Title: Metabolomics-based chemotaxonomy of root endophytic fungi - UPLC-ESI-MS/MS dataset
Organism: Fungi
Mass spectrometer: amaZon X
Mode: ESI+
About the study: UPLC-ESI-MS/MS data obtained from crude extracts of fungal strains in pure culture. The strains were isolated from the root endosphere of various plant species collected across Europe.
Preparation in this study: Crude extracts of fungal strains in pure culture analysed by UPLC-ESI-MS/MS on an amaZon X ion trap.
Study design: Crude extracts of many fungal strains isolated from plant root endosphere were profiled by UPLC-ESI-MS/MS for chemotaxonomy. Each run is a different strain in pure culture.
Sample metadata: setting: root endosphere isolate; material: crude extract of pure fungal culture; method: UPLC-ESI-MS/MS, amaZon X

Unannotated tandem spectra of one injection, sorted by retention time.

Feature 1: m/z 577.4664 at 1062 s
(575.3544 1.00)
(265.2400 0.68)
(504.4932 0.27)
(503.4673 0.22)
(239.1505 0.18)
(517.5220 0.18)
(321.2375 0.16)
(540.2429 0.15)
(266.1985 0.15)
(297.3337 0.14)
(195.0549 0.13)
(192.1157 0.13)
(567.0894 0.11)
(566.6477 0.11)
(481.2141 0.10)
(533.2559 0.10)
(335.2928 0.10)
(557.3862 0.09)
(536.8976 0.09)
(467.7108 0.09)
(572.8356 0.09)
(246.0846 0.09)

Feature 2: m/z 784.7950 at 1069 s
(599.3805 1.00)
(577.6071 0.93)
(697.3884 0.88)
(578.4728 0.60)
(764.8061 0.58)
(764.2625 0.45)
(737.4677 0.42)
(780.7487 0.41)
(698.4339 0.41)
(776.4296 0.39)
(755.2093 0.39)
(722.4500 0.38)
(765.5194 0.34)
(759.7923 0.34)
(520.3771 0.34)
(504.4642 0.33)
(424.2407 0.31)
(600.4532 0.30)
(374.0229 0.30)
(725.7523 0.30)
(776.0197 0.30)
(772.3047 0.30)

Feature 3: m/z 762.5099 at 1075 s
(577.5096 1.00)
(578.4634 0.40)
(577.7572 0.10)

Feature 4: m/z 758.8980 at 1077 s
(755.4689 1.00)
(756.4630 0.69)
(755.8068 0.65)
(739.4222 0.55)
(754.8004 0.54)
(735.5983 0.49)
(738.1436 0.40)
(755.0790 0.35)
(750.8567 0.31)
(573.4291 0.27)
(694.9594 0.27)
(711.3664 0.27)
(741.1323 0.26)
(447.1161 0.25)
(697.3912 0.24)
(740.8842 0.22)
(496.1429 0.22)
(678.3937 0.18)
(741.4348 0.18)
(545.2722 0.18)
(657.4595 0.18)
(294.8655 0.18)

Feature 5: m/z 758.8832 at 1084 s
(756.4335 1.00)
(739.3940 0.91)
(737.2642 0.89)
(740.6242 0.84)
(731.4779 0.77)
(732.6243 0.75)
(741.0548 0.75)
(689.6121 0.71)
(276.0531 0.69)
(729.5492 0.69)
(348.1155 0.67)
(670.5845 0.67)
(519.0857 0.64)
(669.6801 0.62)
(744.4907 0.61)
(741.4048 0.60)
(736.9650 0.60)
(577.0266 0.58)
(738.4886 0.57)
(738.0201 0.56)
(733.9026 0.55)
(660.0898 0.55)

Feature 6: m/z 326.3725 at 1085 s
(186.2136 1.00)
(279.9431 0.11)
(244.9155 0.08)
(307.9418 0.07)
(267.0844 0.07)
(307.0698 0.06)
(301.9161 0.06)
(280.9669 0.05)
(157.9279 0.04)
(324.8207 0.04)
(230.2115 0.04)
(321.8029 0.03)
(233.0759 0.03)
(285.7417 0.03)
(262.9593 0.02)

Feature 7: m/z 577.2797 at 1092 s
(531.8246 1.00)
(265.1752 0.82)
(479.1916 0.69)
(499.1131 0.54)
(490.0428 0.51)
(491.0415 0.50)
(553.7717 0.47)
(478.9712 0.44)
(575.3417 0.39)
(555.4983 0.39)
(530.9146 0.38)
(549.0460 0.36)
(557.4684 0.34)
(247.1918 0.32)
(572.0533 0.31)
(535.3773 0.31)
(567.8991 0.31)
(471.0658 0.30)
(534.7648 0.30)
(515.1475 0.29)
(461.3078 0.28)
(266.0338 0.28)

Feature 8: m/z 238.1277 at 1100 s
(206.0536 1.00)
(235.9565 0.13)
(194.9773 0.09)
(217.8816 0.08)
(207.0249 0.06)
(219.9184 0.05)
(118.0679 0.04)
(218.9863 0.04)
(208.9300 0.04)
(213.8259 0.03)
(191.9637 0.03)
(201.9282 0.03)
(190.9694 0.03)
(187.9597 0.03)
(216.9839 0.02)
(177.1156 0.02)
(210.9965 0.02)
(177.8342 0.02)
(178.0602 0.01)

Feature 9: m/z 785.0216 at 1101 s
(686.5927 1.00)
(685.4785 0.59)
(765.2434 0.43)
(726.3124 0.38)
(764.7511 0.36)
(684.6418 0.30)
(683.7692 0.23)
(762.0538 0.20)
(739.6075 0.19)
(739.3150 0.19)
(593.9297 0.18)
(724.5041 0.17)
(587.1583 0.17)
(736.2357 0.17)
(736.4949 0.15)
(637.7325 0.14)
(691.3349 0.13)
(738.4843 0.13)
(686.2702 0.12)
(759.8045 0.12)
(622.8049 0.12)
(723.6607 0.12)

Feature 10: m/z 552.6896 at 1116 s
(361.8760 1.00)
(492.3377 0.21)
(491.7903 0.17)
(523.2596 0.16)
(491.2588 0.15)
(362.8745 0.14)
(523.5460 0.14)
(494.4730 0.12)
(471.6853 0.12)
(359.8478 0.12)
(455.1609 0.10)
(474.2634 0.10)
(466.1948 0.10)
(493.7476 0.10)
(494.0640 0.09)
(523.8076 0.09)
(490.8544 0.08)
(522.7371 0.08)
(489.6573 0.08)
(453.0491 0.08)
(496.1012 0.07)
(497.3308 0.07)

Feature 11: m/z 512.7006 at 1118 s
(455.1650 1.00)
(490.7583 0.90)
(485.2675 0.81)
(486.4167 0.76)
(484.6944 0.73)
(495.8575 0.73)
(491.4953 0.73)
(491.1936 0.69)
(492.2314 0.66)
(485.6949 0.64)
(493.0479 0.56)
(492.7086 0.51)
(470.6794 0.51)
(477.1081 0.49)
(504.5519 0.49)
(508.8928 0.49)
(494.0959 0.48)
(498.5073 0.45)
(472.7926 0.45)
(505.8255 0.45)
(500.0342 0.45)
(474.5164 0.44)

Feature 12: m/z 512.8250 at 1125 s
(455.2033 1.00)
(484.7301 0.84)
(490.6941 0.68)
(437.1362 0.65)
(491.8546 0.65)
(486.3554 0.57)
(487.5734 0.56)
(486.7549 0.52)
(489.7151 0.51)
(505.6927 0.51)
(495.4441 0.51)
(505.0934 0.50)
(485.9836 0.47)
(494.0365 0.44)
(488.3957 0.41)
(493.3722 0.40)
(485.2591 0.39)
(477.0497 0.39)
(490.9994 0.38)
(487.1465 0.37)
(467.7157 0.36)
(491.4436 0.36)

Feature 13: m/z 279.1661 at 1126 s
(180.0398 1.00)
(218.9832 0.67)
(276.8654 0.67)
(259.8434 0.37)
(257.9089 0.35)
(215.0218 0.34)
(234.0172 0.33)
(275.8634 0.32)
(243.1748 0.30)
(220.0791 0.29)
(182.0373 0.27)
(276.0438 0.27)
(245.2719 0.23)
(215.9198 0.22)
(154.0103 0.21)
(195.1156 0.21)
(238.9319 0.21)
(146.9110 0.20)
(232.9907 0.19)
(200.9601 0.19)
(213.0531 0.18)
(256.9894 0.17)

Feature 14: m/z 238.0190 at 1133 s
(206.0503 1.00)
(217.8898 0.27)
(192.0191 0.25)
(218.9499 0.18)
(150.0414 0.15)
(117.9787 0.14)
(207.1143 0.14)
(213.9026 0.12)
(235.9327 0.12)
(231.8654 0.10)
(191.0519 0.09)
(204.0215 0.09)
(221.0211 0.08)
(177.9614 0.07)
(220.0524 0.06)
(207.9051 0.05)
(221.8026 0.05)
(217.2212 0.05)
(193.9126 0.04)
(157.0533 0.04)
(220.2468 0.04)
(234.9895 0.04)

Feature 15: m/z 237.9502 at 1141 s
(206.0469 1.00)
(219.0353 0.21)
(235.9442 0.18)
(192.1077 0.12)
(237.9478 0.09)
(217.8651 0.08)
(190.9603 0.08)
(207.0798 0.08)
(176.9593 0.06)
(196.0163 0.05)
(206.7669 0.04)
(192.9344 0.04)
(191.8355 0.04)
(208.1467 0.04)
(217.0095 0.04)
(201.0837 0.03)
(195.0007 0.03)
(102.0837 0.03)
(208.9768 0.03)
(220.1789 0.03)
(215.0105 0.03)
(154.0535 0.03)

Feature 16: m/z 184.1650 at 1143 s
(142.1013 1.00)
(128.0621 0.21)
(124.1470 0.12)
(143.0211 0.07)
(155.0529 0.05)
(139.8966 0.03)
(125.0220 0.02)
(165.9273 0.02)

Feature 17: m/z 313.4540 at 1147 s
(248.2870 1.00)
(123.0979 0.85)
(295.1901 0.84)
(127.0345 0.78)
(257.2598 0.67)
(125.0296 0.66)
(140.1466 0.47)
(111.0504 0.42)
(238.9279 0.39)
(131.9595 0.37)
(306.9604 0.35)
(228.0355 0.33)
(113.0534 0.33)
(135.1176 0.32)
(187.1780 0.28)
(284.0847 0.26)
(276.3337 0.25)
(286.9674 0.23)
(311.8968 0.23)
(291.9025 0.21)
(222.0841 0.19)
(237.2093 0.19)

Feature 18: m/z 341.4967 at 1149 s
(338.9005 1.00)
(285.1843 0.96)
(299.7426 0.77)
(249.2886 0.63)
(282.2245 0.63)
(145.0844 0.61)
(325.0573 0.49)
(297.1039 0.47)
(201.2169 0.46)
(150.1464 0.41)
(167.1470 0.40)
(304.0929 0.40)
(322.4007 0.36)
(179.0114 0.31)
(294.0912 0.26)
(322.1329 0.26)
(137.0523 0.25)
(203.8033 0.24)
(335.1782 0.23)
(336.2416 0.22)
(314.1153 0.21)
(293.6777 0.19)

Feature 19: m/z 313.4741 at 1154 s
(257.2265 1.00)
(109.0955 0.46)
(139.0819 0.32)
(125.0058 0.28)
(277.3411 0.24)
(151.1808 0.23)
(113.0845 0.19)
(243.1157 0.19)
(282.9014 0.13)
(149.1467 0.11)
(152.1775 0.10)
(297.3032 0.09)
(121.0813 0.08)
(238.3028 0.07)
(238.8961 0.06)
(251.9599 0.05)
(239.2442 0.05)
(285.7106 0.05)
(155.9591 0.05)
(287.0794 0.03)
(220.8648 0.03)
(124.1108 0.03)

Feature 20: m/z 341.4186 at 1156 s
(324.9283 1.00)
(191.0221 0.60)
(151.1165 0.58)
(215.1884 0.53)
(125.1664 0.51)
(145.1156 0.47)
(111.1339 0.46)
(123.1517 0.46)
(281.9782 0.43)
(222.2094 0.43)
(135.0101 0.42)
(308.7747 0.37)
(255.0842 0.34)
(176.0533 0.33)
(149.1135 0.30)
(285.1444 0.30)
(312.1152 0.28)
(294.0240 0.27)
(186.1156 0.26)
(137.1200 0.21)
(297.0842 0.19)
(319.1469 0.18)

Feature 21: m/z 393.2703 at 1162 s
(268.1624 1.00)
(269.1613 0.55)
(267.1052 0.42)
(157.1302 0.23)
(291.1474 0.17)
(353.7856 0.16)
(270.1768 0.16)
(365.6920 0.15)
(376.3678 0.14)
(227.0688 0.13)
(274.1693 0.12)
(174.0216 0.12)
(335.2996 0.11)
(226.1783 0.11)
(249.1986 0.11)
(175.1158 0.11)
(283.2402 0.11)
(311.2615 0.11)
(199.0524 0.10)
(349.0846 0.09)
(279.2126 0.08)
(376.0534 0.08)
